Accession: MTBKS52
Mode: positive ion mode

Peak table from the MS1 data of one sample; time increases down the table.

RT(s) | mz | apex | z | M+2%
121 | 649.214 | 1.3e1 | - | -
122 | 116.069 | 2.3e1 | - | -
123 | 116.072 | 2.0e1 | - | -
124 | 435.212 | 1.3e1 | - | -
125 | 307.077 | 1.7e1 | 2 | -
125 | 137.061 | 1.1e1 | - | -
126 | 229.151 | 2.5e1 | - | -
126 | 326.180 | 1.5e1 | - | -
127 | 141.959 | 5.0e1 | 1 | 29
128 | 334.160 | 4.9e1 | - | -
128 | 335.152 | 1.1e1 | - | -
129 | 365.094 | 1.4e1 | - | -
130 | 422.113 | 2.1e1 | - | -
130 | 203.138 | 1.5e1 | - | -
133 | 481.113 | 1.7e1 | - | -
133 | 186.958 | 2.6e1 | - | -
134 | 128.952 | 4.7e1 | - | -
134 | 130.966 | 4.3e1 | - | -
134 | 173.077 | 2.5e1 | - | -
134 | 150.054 | 2.1e1 | - | -
134 | 269.109 | 1.6e1 | - | -
135 | 114.974 | 1.3e1 | - | -
136 | 145.933 | 1.4e1 | - | -
136 | 203.139 | 5.3e1 | - | -
136 | 160.077 | 3.0e1 | - | -
136 | 151.092 | 1.3e1 | - | -
138 | 209.044 | 2.1e1 | - | -
138 | 538.123 | 5.0e1 | - | -
139 | 140.047 | 2.0e1 | - | -
139 | 109.028 | 1.6e1 | - | -
140 | 243.048 | 2.3e1 | - | -
141 | 283.125 | 4.2e1 | - | -
141 | 111.021 | 2.2e1 | - | -
141 | 115.967 | 1.3e1 | - | -
143 | 215.134 | 1.9e1 | - | -
148 | 130.967 | 4.6e1 | - | -
150 | 141.959 | 3.9e1 | - | -
150 | 338.104 | 1.4e1 | - | -
150 | 417.233 | 1.3e1 | - | -
151 | 186.959 | 2.8e1 | - | -
151 | 116.071 | 1.7e1 | - | -
153 | 131.048 | 5.0e1 | - | -
153 | 103.054 | 3.0e1 | - | -
154 | 107.050 | 1.6e1 | - | -
154 | 434.150 | 4.2e1 | - | -
154 | 145.933 | 1.1e1 | - | -
155 | 112.957 | 1.2e1 | - | -
156 | 137.060 | 4.8e1 | - | -
156 | 434.160 | 5.3e1 | - | -
156 | 128.951 | 4.5e1 | - | -
156 | 344.081 | 2.9e1 | - | -
157 | 141.956 | 3.4e1 | - | -
157 | 745.363 | 1.7e1 | - | -
157 | 114.970 | 1.7e1 | - | -
157 | 145.935 | 1.2e1 | - | -
158 | 111.984 | 1.7e1 | - | -
158 | 115.963 | 1.2e1 | - | -
158 | 353.089 | 1.6e1 | - | -
159 | 404.146 | 4.3e1 | - | -
159 | 369.999 | 4.9e1 | - | -
160 | 155.033 | 2.7e1 | - | -
161 | 449.211 | 1.2e1 | - | -
163 | 405.160 | 1.8e1 | - | -
164 | 281.150 | 2.8e1 | - | -
165 | 201.122 | 1.4e1 | - | -
165 | 177.054 | 1.2e1 | - | -
166 | 113.964 | 5.1e1 | - | -
166 | 158.077 | 1.3e1 | - | -
166 | 112.958 | 1.3e1 | - | -
167 | 259.045 | 6.3e1 | - | -
167 | 242.151 | 1.8e1 | - | -
169 | 141.960 | 3.7e1 | - | -
170 | 130.967 | 4.9e1 | - | -
172 | 233.147 | 5.4e1 | - | -
172 | 132.099 | 2.5e1 | - | -
174 | 231.168 | 2.9e1 | - | -
174 | 114.974 | 1.3e1 | - | -
175 | 363.160 | 4.7e1 | - | -
175 | 112.959 | 1.3e1 | - | -
175 | 128.952 | 4.1e1 | - | -
176 | 342.215 | 3.4e1 | - | -
176 | 335.113 | 2.4e1 | - | -
176 | 135.099 | 2.4e1 | - | -
177 | 243.136 | 3.3e1 | - | -
177 | 314.177 | 1.9e1 | - | -
177 | 168.065 | 1.5e1 | - | -
178 | 111.019 | 2.5e1 | - | -
178 | 332.217 | 1.4e1 | - | -
180 | 111.023 | 2.3e1 | - | -
182 | 239.145 | 1.5e1 | - | -
182 | 115.964 | 1.4e1 | - | -
182 | 261.131 | 3.5e1 | - | -
183 | 111.981 | 1.5e1 | - | -
184 | 186.956 | 2.7e1 | - | -
184 | 206.043 | 2.0e1 | - | -
185 | 231.170 | 5.0e1 | - | -
186 | 112.016 | 1.1e1 | - | -
189 | 113.963 | 4.9e1 | - | -
190 | 141.960 | 3.5e1 | - | -
191 | 186.958 | 2.6e1 | - | -
191 | 209.092 | 1.8e1 | - | -
193 | 146.063 | 2.2e1 | - | -
193 | 145.927 | 1.3e1 | - | -
193 | 411.093 | 6.2e1 | - | -
193 | 207.068 | 2.8e1 | - | -
193 | 165.055 | 1.4e1 | - | -
194 | 412.086 | 2.0e1 | - | -
194 | 115.965 | 1.5e1 | - | -
194 | 376.174 | 1.9e1 | - | -
196 | 111.983 | 1.2e1 | - | -
197 | 128.951 | 5.7e1 | - | -
198 | 130.968 | 5.1e1 | - | -
198 | 113.966 | 4.5e1 | - | -
198 | 359.224 | 4.1e1 | - | -
200 | 261.141 | 2.1e1 | - | -
200 | 283.176 | 3.0e1 | - | -
201 | 265.156 | 6.1e1 | - | -
201 | 305.154 | 3.2e1 | - | -
201 | 209.150 | 2.2e1 | - | -
202 | 227.170 | 1.9e1 | - | -
202 | 263.140 | 1.3e1 | - | -
202 | 599.155 | 4.3e1 | 1 | -
202 | 621.147 | 1.2e1 | - | -
203 | 581.145 | 4.4e1 | - | -
203 | 114.971 | 1.2e1 | - | -
204 | 552.250 | 2.2e1 | - | -
205 | 141.958 | 3.2e1 | - | -
205 | 147.043 | 2.3e1 | - | -
207 | 303.147 | 1.4e1 | - | -
207 | 169.975 | 1.1e1 | - | -
208 | 147.046 | 1.8e1 | - | -
208 | 128.950 | 3.5e1 | - | -
208 | 787.226 | 3.0e1 | 1 | -
208 | 111.983 | 1.7e1 | - | -
210 | 259.112 | 1.4e1 | - | -
210 | 130.967 | 5.1e1 | - | -
210 | 374.224 | 1.1e1 | - | -
211 | 141.962 | 3.0e1 | - | -
211 | 130.159 | 1.1e1 | - | -
212 | 112.014 | 1.2e1 | - | -
213 | 111.019 | 2.9e1 | - | -
213 | 186.961 | 2.4e1 | - | -
213 | 163.096 | 2.8e1 | - | -
213 | 468.049 | 1.5e1 | - | -
214 | 117.091 | 3.7e1 | - | -
214 | 594.794 | 2.4e1 | - | -
214 | 457.111 | 2.2e1 | - | -
214 | 438.186 | 5.4e1 | 1 | -
215 | 377.174 | 1.5e1 | - | -
215 | 139.030 | 1.3e1 | - | -
215 | 128.954 | 3.7e1 | - | -
216 | 693.076 | 3.8e1 | - | -
216 | 186.954 | 2.2e1 | - | -
216 | 634.052 | 4.7e1 | - | -
216 | 327.199 | 3.4e1 | - | -
216 | 680.069 | 2.5e1 | - | -
216 | 437.167 | 1.2e1 | - | -
217 | 1214.195 | 5.8e1 | 1 | -
217 | 609.101 | 2.2e1 | - | -
217 | 924.135 | 1.3e1 | - | -
217 | 318.031 | 1.4e1 | - | -
218 | 130.159 | 1.8e1 | - | -
218 | 239.122 | 1.3e1 | - | -
219 | 141.960 | 3.1e1 | - | -
219 | 369.114 | 2.0e1 | - | -
219 | 565.152 | 1.1e1 | - | -
219 | 139.020 | 1.1e1 | - | -
220 | 295.164 | 2.7e1 | - | -
220 | 727.195 | 2.3e1 | - | -
220 | 391.104 | 2.0e1 | - | -
221 | 128.951 | 4.0e1 | - | -
222 | 147.045 | 2.1e1 | - | -
223 | 773.210 | 3.0e1 | - | -
225 | 141.956 | 2.8e1 | - | -
225 | 186.959 | 2.5e1 | - | -
226 | 409.176 | 1.9e1 | - | -
227 | 452.165 | 3.4e1 | - | -
227 | 186.954 | 1.7e1 | - | -
227 | 681.076 | 5.3e1 | - | -
228 | 1795.353 | 6.1e1 | 1 | 52
228 | 1185.275 | 4.7e1 | - | -
228 | 338.547 | 2.9e1 | - | -
228 | 1164.308 | 1.8e1 | - | -
228 | 1798.352 | 1.3e1 | - | -
228 | 1763.434 | 4.1e1 | - | -
228 | 924.618 | 2.4e1 | - | -
228 | 600.115 | 2.1e1 | - | -
228 | 318.033 | 1.8e1 | - | -
228 | 676.074 | 1.7e1 | - | -
228 | 633.071 | 1.5e1 | - | -
229 | 724.060 | 2.9e1 | - | -
229 | 682.065 | 1.9e1 | - | -
229 | 629.126 | 1.8e1 | - | -
229 | 1246.195 | 1.4e1 | - | -
229 | 339.044 | 1.3e1 | - | -
230 | 728.210 | 2.2e1 | - | -
230 | 186.958 | 2.1e1 | - | -
231 | 115.964 | 1.2e1 | - | -
231 | 350.158 | 1.1e1 | - | -
232 | 1200.222 | 1.5e1 | - | -
232 | 263.138 | 1.2e1 | - | -
232 | 619.090 | 3.3e1 | - | -
232 | 629.151 | 1.5e1 | - | -
233 | 589.138 | 1.2e1 | - | -
233 | 1182.206 | 2.2e1 | - | -
233 | 591.608 | 1.8e1 | - | -
233 | 377.146 | 1.4e1 | - | -
233 | 593.123 | 1.3e1 | - | -
234 | 1229.251 | 1.7e1 | - | -
235 | 1245.268 | 2.3e1 | - | -
235 | 442.125 | 2.1e1 | - | -
235 | 434.269 | 1.3e1 | - | -
236 | 1243.285 | 6.0e1 | - | -
236 | 627.145 | 5.6e1 | - | -
236 | 1278.237 | 1.7e1 | - | -
236 | 630.131 | 1.3e1 | - | -
236 | 515.135 | 6.0e1 | 1 | -
236 | 625.144 | 1.8e1 | - | -
237 | 349.141 | 1.6e1 | - | -
237 | 186.956 | 2.1e1 | - | -
237 | 758.223 | 2.0e1 | - | -
238 | 130.968 | 3.9e1 | - | -
238 | 757.207 | 4.4e1 | - | -
238 | 640.264 | 2.7e1 | - | -
239 | 334.133 | 2.0e1 | - | -
240 | 435.968 | 6.2e1 | - | -
240 | 433.996 | 2.1e1 | - | -
240 | 110.012 | 1.2e1 | - | -
240 | 431.998 | 4.9e1 | - | -
240 | 726.005 | 3.8e1 | 1 | -
240 | 111.021 | 2.4e1 | - | -
240 | 1062.035 | 1.2e1 | - | -
241 | 353.042 | 3.9e1 | - | -
241 | 207.136 | 2.8e1 | - | -
241 | 359.024 | 1.2e1 | - | -
242 | 353.050 | 4.4e1 | - | -
242 | 191.144 | 2.6e1 | - | -
243 | 652.799 | 5.7e1 | - | -
243 | 660.805 | 1.7e1 | - | -
244 | 665.079 | 5.6e1 | - | -
244 | 1185.211 | 4.4e1 | 1 | -
244 | 592.608 | 3.6e1 | - | -
244 | 667.073 | 2.9e1 | - | -
244 | 330.544 | 2.7e1 | - | -
244 | 310.037 | 2.1e1 | - | -
244 | 186.959 | 1.5e1 | - | -
244 | 1746.357 | 5.4e1 | - | -
244 | 280.025 | 1.6e1 | - | -
245 | 925.198 | 4.4e1 | - | -
245 | 1520.284 | 3.1e1 | 1 | -
245 | 589.141 | 2.6e1 | - | -
245 | 728.210 | 2.4e1 | - | -
245 | 733.047 | 1.4e1 | - | -
246 | 727.198 | 4.9e1 | - | -
246 | 581.151 | 3.1e1 | - | -
246 | 293.068 | 2.5e1 | - | -
247 | 128.953 | 3.8e1 | - | -
247 | 581.131 | 3.6e1 | - | -
247 | 169.048 | 2.3e1 | - | -
248 | 481.090 | 1.6e1 | - | -
248 | 151.040 | 4.3e1 | - | -
248 | 757.198 | 3.0e1 | - | -
248 | 111.986 | 1.3e1 | - | -
249 | 375.121 | 2.4e1 | - | -
249 | 691.658 | 1.5e1 | - | -
249 | 603.104 | 3.6e1 | - | -
250 | 310.034 | 2.1e1 | 1 | -
250 | 141.054 | 1.4e1 | - | -
250 | 588.144 | 6.0e1 | - | -
250 | 593.124 | 3.1e1 | - | -
251 | 592.106 | 3.9e1 | - | -
251 | 551.138 | 2.6e1 | - | -
252 | 181.048 | 5.0e1 | - | -
252 | 159.100 | 2.3e1 | - | -
253 | 578.152 | 1.5e1 | - | -
253 | 169.979 | 1.4e1 | - | -
253 | 582.128 | 1.3e1 | - | -
254 | 476.301 | 2.6e1 | - | -
254 | 611.166 | 4.6e1 | - | -
254 | 481.262 | 2.9e1 | - | -
254 | 610.267 | 2.6e1 | - | -
255 | 169.048 | 1.5e1 | - | -
256 | 237.189 | 5.6e1 | - | -
256 | 186.959 | 2.4e1 | - | -
257 | 529.041 | 3.5e1 | - | -
257 | 648.573 | 2.0e1 | - | -
257 | 946.152 | 1.4e1 | - | -
258 | 552.312 | 2.6e1 | - | -
258 | 1836.384 | 2.5e1 | - | -
259 | 581.148 | 1.6e1 | - | -
259 | 339.081 | 4.9e1 | - | -
259 | 577.145 | 2.8e1 | - | -
260 | 279.168 | 1.9e1 | - | -
260 | 666.199 | 1.8e1 | - | -
261 | 535.141 | 3.0e1 | - | -
261 | 110.017 | 1.4e1 | - | -
261 | 815.216 | 1.3e1 | - | -
262 | 611.163 | 3.5e1 | - | -
262 | 579.167 | 2.3e1 | - | -
263 | 427.037 | 1.6e1 | - | -
263 | 156.968 | 1.2e1 | - | -
263 | 755.181 | 4.7e1 | - | -
263 | 105.033 | 4.6e1 | - | -
263 | 593.138 | 3.3e1 | - | -
263 | 406.056 | 2.9e1 | - | -
263 | 147.047 | 2.2e1 | - | -
263 | 665.075 | 2.2e1 | - | -
264 | 597.174 | 4.0e1 | - | -
264 | 773.203 | 1.5e1 | - | -
264 | 623.130 | 3.0e1 | - | -
265 | 1464.292 | 3.2e1 | - | -
265 | 820.204 | 2.5e1 | - | -
265 | 801.180 | 4.7e1 | - | -
265 | 841.115 | 4.6e1 | - | -
265 | 663.125 | 3.4e1 | - | -
265 | 785.188 | 2.8e1 | - | -
265 | 1573.409 | 2.7e1 | - | -
265 | 843.111 | 2.0e1 | - | -
265 | 683.095 | 1.9e1 | - | -
266 | 681.121 | 6.0e1 | 1 | -
266 | 1271.339 | 5.5e1 | 1 | -
266 | 841.129 | 4.6e1 | - | -
266 | 657.164 | 2.9e1 | - | -
266 | 840.123 | 2.9e1 | - | -
266 | 219.102 | 2.7e1 | - | -
266 | 652.122 | 2.0e1 | 1 | -
266 | 421.058 | 1.4e1 | - | -
266 | 579.159 | 3.7e1 | - | -
266 | 803.197 | 1.6e1 | - | -
266 | 337.048 | 1.3e1 | - | -
268 | 110.019 | 1.2e1 | - | -
269 | 145.928 | 1.1e1 | - | -
270 | 130.966 | 5.7e1 | - | -
270 | 737.074 | 3.1e1 | - | -
270 | 594.132 | 1.4e1 | - | -
270 | 169.975 | 1.2e1 | - | -
270 | 536.218 | 2.7e1 | - | -
270 | 736.730 | 2.6e1 | - | -
270 | 359.224 | 1.9e1 | - | -
270 | 514.899 | 1.2e1 | 3 | -
271 | 737.411 | 1.5e1 | - | -
271 | 596.159 | 5.9e1 | - | -
271 | 577.146 | 2.9e1 | - | -
271 | 597.170 | 2.3e1 | - | -
272 | 596.174 | 5.9e1 | - | -
272 | 682.138 | 4.7e1 | - | -
272 | 332.213 | 3.3e1 | - | -
273 | 279.166 | 5.5e1 | - | -
274 | 186.956 | 2.9e1 | - | -
274 | 114.968 | 1.1e1 | - | -
274 | 609.187 | 3.1e1 | - | -
274 | 115.961 | 1.5e1 | - | -
274 | 158.006 | 1.1e1 | - | -
275 | 578.170 | 1.6e1 | - | -
276 | 565.153 | 1.9e1 | - | -
276 | 577.159 | 3.3e1 | - | -
276 | 112.960 | 1.5e1 | - | -
277 | 171.998 | 1.4e1 | - | -
277 | 581.151 | 4.9e1 | - | -
277 | 141.959 | 3.7e1 | - | -
277 | 111.986 | 1.6e1 | - | -
278 | 112.015 | 1.3e1 | - | -
278 | 163.135 | 1.9e1 | - | -
278 | 169.978 | 1.1e1 | - | -
279 | 369.123 | 2.4e1 | - | -
279 | 554.223 | 1.6e1 | - | -
279 | 559.164 | 3.1e1 | - | -
280 | 789.195 | 2.0e1 | - | -
280 | 115.963 | 1.3e1 | - | -
281 | 609.176 | 3.2e1 | - | -
281 | 165.055 | 2.5e1 | - | -
281 | 545.203 | 2.1e1 | - | -
282 | 110.017 | 1.8e1 | - | -
284 | 186.957 | 3.0e1 | - | -
284 | 171.994 | 1.1e1 | - | -
285 | 655.189 | 6.2e1 | - | -
285 | 831.240 | 2.1e1 | - | -
286 | 626.175 | 1.2e1 | - | -
286 | 578.136 | 2.2e1 | - | -
287 | 787.222 | 1.1e1 | - | -
289 | 112.961 | 1.7e1 | - | -
290 | 758.014 | 2.4e1 | - | -
290 | 111.985 | 1.7e1 | - | -
291 | 854.145 | 6.3e1 | - | -
291 | 147.045 | 4.1e1 | - | -
291 | 428.068 | 3.3e1 | - | -
291 | 679.086 | 3.0e1 | - | -
291 | 827.661 | 2.3e1 | - | -
291 | 463.125 | 1.6e1 | - | -
291 | 1624.344 | 4.4e1 | 1 | -
291 | 1571.412 | 3.7e1 | - | -
291 | 857.143 | 2.4e1 | - | -
292 | 833.193 | 3.1e1 | - | -
292 | 798.155 | 2.9e1 | 2 | -
292 | 799.164 | 2.8e1 | - | -
292 | 195.067 | 2.7e1 | - | -
292 | 333.090 | 2.5e1 | - | -
292 | 813.182 | 2.1e1 | - | -
292 | 824.624 | 1.5e1 | - | -
292 | 795.136 | 6.3e1 | 1 | -
